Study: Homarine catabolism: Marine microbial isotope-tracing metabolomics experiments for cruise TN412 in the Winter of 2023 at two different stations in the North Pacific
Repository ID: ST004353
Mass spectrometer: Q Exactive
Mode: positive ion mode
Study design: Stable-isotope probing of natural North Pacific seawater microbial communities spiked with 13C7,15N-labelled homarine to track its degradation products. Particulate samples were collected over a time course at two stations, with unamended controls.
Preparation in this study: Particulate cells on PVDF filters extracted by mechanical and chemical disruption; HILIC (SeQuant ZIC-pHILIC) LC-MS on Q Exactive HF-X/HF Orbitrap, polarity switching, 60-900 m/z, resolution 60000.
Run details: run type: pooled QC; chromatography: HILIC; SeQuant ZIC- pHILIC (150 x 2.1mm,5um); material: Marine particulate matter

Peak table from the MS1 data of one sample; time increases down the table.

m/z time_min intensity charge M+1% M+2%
210.998 12.19 7.8e4 - - -
423.064 12.19 3.6e4 - - -
199.007 12.19 3.0e4 - - -
452.881 12.19 2.7e4 - - -
234.134 12.19 2.7e4 - - -
133.061 12.20 2.0e5 - - -
387.087 12.20 1.3e5 - - -
91.055 12.20 1.0e5 - - -
245.099 12.20 1.0e5 2 33 -
421.063 12.20 2.3e4 - - -
381.080 12.22 4.6e4 - - -
471.070 12.22 4.4e4 - - -
325.113 12.22 3.6e4 - - -
76.076 12.22 2.4e4 - - -
60.058 12.24 4.7e4 - - -
127.039 12.24 3.7e4 - - -
91.055 12.25 1.1e5 - - -
218.139 12.25 2.9e4 - - -
105.045 12.25 2.9e4 - - -
388.091 12.25 2.4e4 - - -
215.064 12.27 1.6e5 - - -
84.064 12.27 5.8e4 - - -
166.063 12.27 5.1e4 - - -
226.937 12.27 3.0e4 - - -
139.027 12.27 2.7e4 - - -
168.946 12.30 1.5e5 - - -
88.051 12.30 2.8e4 - - -
348.070 12.31 1.2e5 - - -
370.053 12.31 7.1e4 - - -
212.033 12.31 5.6e4 - - -
334.944 12.31 3.0e4 - - -
300.885 12.31 2.7e4 - - -
77.039 12.31 2.4e4 - - -
215.077 12.31 2.4e4 - - -
123.041 12.33 2.3e5 - - -
136.950 12.33 5.2e4 - - -
392.034 12.33 3.6e4 - - -
166.975 12.33 3.3e4 - - -
164.067 12.34 1.1e5 - - -
308.886 12.34 2.4e4 - - -
234.918 12.36 1.5e5 - - -
186.944 12.36 8.2e4 - - -
87.045 12.36 5.9e4 - - -
165.114 12.36 2.6e4 - - -
268.893 12.38 7.1e4 - - -
120.972 12.38 5.0e4 - - -
129.957 12.38 2.8e4 - - -
252.025 12.38 2.4e4 - - -
151.097 12.38 2.4e4 - - -
137.984 12.39 7.9e4 - - -
93.070 12.39 7.5e4 - - -
192.024 12.39 5.4e4 - - -
202.922 12.41 1.8e5 - - -
162.929 12.41 1.5e5 - - -
144.928 12.41 1.3e5 - - -
146.980 12.41 1.2e5 - - -
335.978 12.41 5.8e4 - - -
274.910 12.41 5.6e4 - - -
122.007 12.41 5.0e4 - - -
374.903 12.41 3.9e4 - - -
268.250 12.41 3.5e4 - - -
375.938 12.41 3.2e4 - - -
203.956 12.42 6.2e4 - - -
236.113 12.42 5.9e4 - - -
297.960 12.42 2.5e4 - - -
88.040 12.44 6.3e4 - - -
305.171 12.44 3.0e4 - - -
351.938 12.45 2.8e4 - - -
76.040 12.47 2.3e5 - - -
210.097 12.47 2.7e4 - - -
225.016 12.48 2.6e4 - - -
60.058 12.50 4.0e4 - - -
205.971 12.52 5.2e4 - - -
255.978 12.52 4.0e4 - - -
120.004 12.52 3.9e4 - - -
361.102 12.52 2.6e4 - - -
112.421 12.52 2.6e4 - - -
190.071 12.53 6.6e4 - - -
225.043 12.53 5.4e4 - - -
159.996 12.53 4.9e4 - - -
171.996 12.53 3.9e4 - - -
213.011 12.53 3.5e4 - - -
168.078 12.53 2.9e4 - - -
183.989 12.53 2.5e4 - - -
190.006 12.53 2.5e4 - - -
259.943 12.55 2.6e4 - - -
169.047 12.55 2.4e4 - - -
212.053 12.55 2.3e4 - - -
118.062 12.56 1.2e5 - - -
177.994 12.58 2.6e4 - - -
260.027 12.61 7.2e4 - - -
175.071 12.62 1.1e5 - - -
216.063 12.64 1.4e5 - - -
238.045 12.64 1.1e5 - - -
274.140 12.64 2.6e4 - - -
403.112 12.67 5.1e4 - - -
232.004 12.67 3.8e4 - - -
252.108 12.67 2.6e4 - - -
131.107 12.67 2.5e4 - - -
271.965 12.67 2.4e4 - - -
85.042 12.69 1.4e5 - - -
193.095 12.69 1.3e5 - - -
246.156 12.69 1.2e5 - - -
168.029 12.69 4.4e4 - - -
388.058 12.69 2.7e4 - - -
131.034 12.69 2.7e4 - - -
195.035 12.69 2.5e4 - - -
361.059 12.71 2.1e5 - - -
250.051 12.71 2.1e5 - - -
198.038 12.71 1.4e5 - - -
383.041 12.71 1.4e5 - - -
285.144 12.71 1.1e5 2 40 -
398.041 12.71 8.9e4 - - -
308.116 12.71 6.4e4 - - -
227.034 12.71 6.2e4 - - -
171.077 12.71 6.2e4 - - -
367.074 12.71 5.8e4 - - -
233.038 12.71 5.0e4 - - -
220.020 12.71 4.8e4 - - -
552.076 12.71 4.4e4 - - -
366.076 12.71 3.8e4 - - -
362.056 12.71 3.5e4 - - -
197.035 12.71 3.4e4 - - -
420.023 12.71 2.9e4 - - -
174.998 12.71 2.8e4 - - -
133.054 12.71 2.6e4 - - -
229.980 12.71 2.4e4 - - -
152.068 12.72 1.9e5 - - -
339.077 12.72 1.1e5 - - -
207.998 12.72 5.7e4 - - -
355.042 12.72 5.5e4 - - -
134.063 12.72 5.1e4 - - -
106.069 12.72 5.0e4 - - -
134.057 12.72 4.2e4 - - -
60.058 12.72 4.1e4 - - -
389.055 12.72 3.9e4 - - -
574.058 12.72 3.8e4 - - -
377.024 12.72 3.2e4 - - -
171.040 12.72 2.9e4 - - -
345.091 12.72 2.5e4 - - -
85.042 12.74 2.1e5 - - -
88.058 12.74 2.1e5 - - -
135.067 12.74 2.0e5 - - -
152.074 12.74 1.9e5 - - -
197.041 12.74 9.8e4 - - -
135.061 12.74 6.7e4 - - -
107.066 12.74 6.4e4 - - -
176.056 12.74 4.7e4 - - -
317.096 12.74 4.1e4 - - -
527.159 12.74 3.0e4 - - -
196.031 12.74 2.4e4 - - -
209.069 12.74 2.4e4 - - -
151.071 12.75 2.4e5 - - -
131.047 12.75 2.2e5 1 18 -
193.022 12.75 1.1e5 - - -
249.016 12.75 8.8e4 - - -
215.003 12.75 5.4e4 - - -
87.049 12.75 5.1e4 - - -
276.167 12.75 4.2e4 - - -
226.038 12.75 4.0e4 - - -
333.061 12.75 4.0e4 - - -
405.023 12.75 3.9e4 - - -
142.086 12.75 3.6e4 - - -
339.065 12.75 3.6e4 - - -
219.023 12.75 3.6e4 - - -
194.031 12.75 3.1e4 - - -
175.059 12.75 2.9e4 - - -
186.016 12.75 2.8e4 - - -
248.020 12.75 2.3e4 - - -
218.150 12.77 5.4e4 - - -
133.060 12.77 5.3e4 - - -
103.052 12.77 4.7e4 - - -
302.994 12.77 3.5e4 - - -
85.029 12.77 3.1e4 - - -
177.100 12.77 2.7e4 - - -
185.077 12.77 2.6e4 - - -
213.093 12.77 2.4e4 - - -
247.982 12.78 5.6e4 - - -
113.071 12.78 4.7e4 - - -
87.055 12.78 3.3e4 - - -
199.044 12.78 3.2e4 - - -
259.031 12.80 1.6e5 - - -
399.145 12.81 1.2e5 1 25 -
253.999 12.81 1.1e5 - - -
281.012 12.81 5.9e4 - - -
206.055 12.81 4.6e4 - - -
319.971 12.81 4.2e4 - - -
220.067 12.81 3.6e4 - - -
115.087 12.81 2.7e4 - - -
217.068 12.83 4.9e4 - - -
160.080 12.83 3.1e4 - - -
198.995 12.84 2.4e4 - - -
341.051 12.88 1.2e5 - - -
363.033 12.88 1.2e5 - - -
336.096 12.88 1.1e5 - - -
93.070 12.88 8.0e4 - - -
116.002 12.88 3.3e4 - - -
385.015 12.88 2.9e4 - - -
162.076 12.91 1.4e5 - - -
80.050 12.91 1.1e5 - - -
144.066 12.91 5.6e4 - - -
60.058 12.91 4.2e4 - - -
98.061 12.91 2.6e4 - - -
112.062 12.92 2.3e5 - - -
100.076 12.92 1.7e5 - - -
70.066 12.92 1.3e5 - - -
96.045 12.92 7.8e4 - - -
97.040 12.92 7.5e4 - - -
159.022 12.92 6.3e4 - - -
123.056 12.92 5.5e4 - - -
111.056 12.92 5.4e4 - - -
96.056 12.92 5.3e4 - - -
113.046 12.92 5.3e4 - - -
259.148 12.92 4.9e4 - - -
85.051 12.92 4.5e4 - - -
137.057 12.92 3.8e4 - - -
84.081 12.92 2.8e4 - - -
106.066 12.92 2.8e4 - - -
144.081 12.92 2.6e4 - - -
107.061 12.92 2.4e4 - - -
73.065 12.94 7.2e4 - - -
120.056 12.94 4.8e4 - - -
183.111 12.94 4.1e4 - - -
355.010 12.94 2.3e4 - - -
199.991 12.97 1.8e5 - - -
239.983 12.97 8.5e4 - - -
360.150 12.97 8.0e4 - - -
88.040 12.97 6.0e4 - - -
366.109 12.97 5.7e4 - - -
235.000 12.97 3.5e4 - - -
305.955 12.97 3.2e4 - - -
74.024 12.97 3.0e4 - - -
229.073 12.97 2.6e4 - - -
139.055 12.97 2.4e4 - - -
108.045 12.97 2.4e4 - - -
119.069 12.99 1.5e5 - - -
212.074 12.99 1.4e5 - - -
161.129 12.99 1.1e5 - - -
236.073 12.99 6.9e4 - - -
233.967 12.99 4.7e4 - - -
135.042 12.99 4.1e4 - - -
179.006 12.99 3.7e4 - - -
116.035 12.99 3.1e4 - - -
93.022 13.00 1.0e5 - - -
112.051 13.00 4.5e4 - - -
216.095 13.00 4.0e4 - - -
217.989 13.00 3.4e4 - - -
229.118 13.00 2.8e4 - - -
142.123 13.00 2.3e4 - - -
110.097 13.05 4.1e4 - - -
201.035 13.05 2.8e4 - - -
112.421 13.05 2.7e4 - - -
252.046 13.05 2.5e4 - - -
96.056 13.06 4.7e4 - - -
125.038 13.06 4.4e4 - - -
324.077 13.06 4.0e4 - - -
60.058 13.08 4.2e4 - - -
387.087 13.09 2.7e4 - - -
136.950 13.11 6.1e4 - - -
60.058 13.13 4.7e4 - - -
148.935 13.13 2.6e4 - - -
245.075 13.13 2.4e4 - - -
98.985 13.17 6.8e4 - - -
195.003 13.17 4.2e4 - - -
275.135 13.17 2.7e4 - - -
140.959 13.17 2.5e4 - - -
439.142 13.19 4.8e4 - - -
247.129 13.19 4.4e4 - - -
173.021 13.19 3.0e4 - - -
216.985 13.22 3.5e4 - - -
123.041 13.24 2.4e5 1 12 -
375.938 13.24 2.7e4 - - -
362.023 13.25 2.5e4 - - -
77.039 13.27 3.8e4 - - -
303.178 13.27 2.3e4 - - -
198.185 13.32 3.9e4 - - -
233.113 13.33 7.5e4 - - -
325.043 13.35 3.1e4 - - -
318.060 13.35 2.5e4 - - -
184.980 13.36 1.9e5 - - -
162.998 13.36 9.1e4 - - -
224.972 13.36 7.7e4 - - -
347.025 13.36 2.6e4 - - -
193.008 13.36 2.6e4 - - -
259.982 13.38 3.1e4 - - -
128.082 13.39 2.3e5 - - -
99.092 13.39 2.2e5 - - -
112.087 13.39 2.0e5 - - -
86.061 13.39 2.0e5 - - -
110.072 13.39 1.8e5 - - -
138.066 13.39 1.6e5 - - -
125.071 13.39 1.6e5 - - -
60.056 13.39 1.5e5 - - -
89.035 13.39 1.2e5 - - -
100.040 13.39 1.2e5 - - -
136.062 13.39 1.1e5 - - -
296.918 13.39 1.1e5 - - -
340.882 13.39 1.1e5 - - -
318.900 13.39 1.1e5 - - -
209.048 13.39 1.1e5 - - -
60.058 13.39 1.1e5 - - -
122.071 13.39 1.0e5 - - -
225.207 13.39 9.8e4 - - -
139.123 13.39 9.4e4 - - -
127.073 13.39 9.3e4 - - -
84.056 13.39 9.1e4 - - -
142.061 13.39 8.9e4 - - -
92.071 13.39 8.3e4 - - -
102.128 13.39 8.3e4 - - -
88.113 13.39 8.3e4 - - -
116.071 13.39 7.9e4 - - -
88.088 13.39 7.8e4 - - -
131.118 13.39 7.5e4 - - -
89.108 13.39 7.4e4 - - -
88.051 13.39 7.2e4 - - -
195.123 13.39 7.0e4 - - -
125.108 13.39 6.4e4 - - -
96.081 13.39 6.4e4 - - -
274.936 13.39 6.3e4 - - -
137.082 13.39 6.3e4 - - -
165.114 13.39 6.2e4 - - -
130.086 13.39 6.1e4 - - -
160.097 13.39 6.0e4 - - -
162.076 13.39 6.0e4 - - -
368.098 13.39 5.2e4 - - -
167.154 13.39 5.1e4 - - -
153.077 13.39 4.8e4 - - -
178.123 13.39 4.7e4 - - -
248.170 13.39 4.6e4 - - -
107.967 13.39 4.6e4 - - -
166.098 13.39 4.1e4 - - -
72.045 13.39 4.1e4 - - -
334.865 13.39 3.8e4 - - -
206.140 13.39 3.6e4 - - -
154.044 13.39 3.3e4 - - -
120.066 13.39 3.0e4 - - -
82.053 13.39 2.8e4 - - -
105.045 13.39 2.8e4 - - -
230.916 13.41 6.0e4 - - -
290.944 13.41 4.3e4 - - -
383.400 13.42 2.6e4 - - -
157.011 13.44 1.2e5 - - -
178.993 13.44 1.1e5 - - -
200.975 13.44 7.4e4 - - -
152.055 13.46 1.3e5 - - -
78.956 13.46 3.5e4 - - -
277.140 13.47 4.0e4 - - -
135.029 13.47 3.8e4 - - -
240.967 13.47 3.1e4 - - -
262.151 13.49 3.1e4 - - -
235.093 13.50 3.2e4 - - -
296.030 13.52 2.9e4 - - -
213.976 13.53 2.8e4 - - -
170.012 13.55 3.0e4 - - -
190.993 13.58 4.3e4 - - -
212.975 13.60 3.3e4 - - -
355.934 13.61 2.7e4 - - -
340.882 13.63 1.5e5 - - -
111.092 13.63 1.1e5 - - -
97.077 13.63 7.4e4 - - -
117.066 13.63 7.1e4 - - -
318.900 13.63 6.8e4 - - -
117.102 13.63 6.5e4 - - -
101.071 13.63 6.3e4 - - -
113.071 13.63 3.9e4 - - -
127.087 13.63 3.0e4 - - -
226.905 13.63 2.8e4 - - -
252.929 13.63 2.6e4 - - -
380.900 13.63 2.4e4 - - -
87.092 13.64 1.2e5 - - -
80.948 13.64 8.3e4 - - -
136.950 13.64 6.6e4 - - -
82.946 13.64 3.0e4 - - -
343.296 13.64 2.8e4 - - -
232.141 13.66 6.3e4 - - -
60.058 13.66 3.5e4 - - -
215.077 13.66 2.4e4 - - -
357.098 13.66 2.3e4 - - -
212.033 13.69 6.6e4 - - -
527.158 13.72 3.1e4 - - -
334.944 13.75 3.9e4 - - -
105.045 13.75 2.8e4 - - -
290.035 13.75 2.5e4 - - -
269.035 13.77 1.1e5 - - -
312.041 13.78 1.3e5 - - -
522.203 13.78 3.3e4 - - -
171.959 13.78 3.0e4 - - -
60.058 13.80 4.7e4 - - -
207.018 13.83 4.5e4 - - -
340.882 13.86 2.4e5 - - -
87.092 13.86 2.1e5 - - -
64.017 13.86 1.3e5 - - -
318.900 13.86 1.2e5 - - -
111.092 13.86 1.2e5 - - -
296.918 13.86 1.2e5 - - -
380.901 13.86 8.3e4 - - -
101.071 13.86 7.7e4 - - -
117.066 13.86 6.7e4 - - -
117.103 13.86 6.5e4 - - -
103.087 13.86 6.5e4 - - -
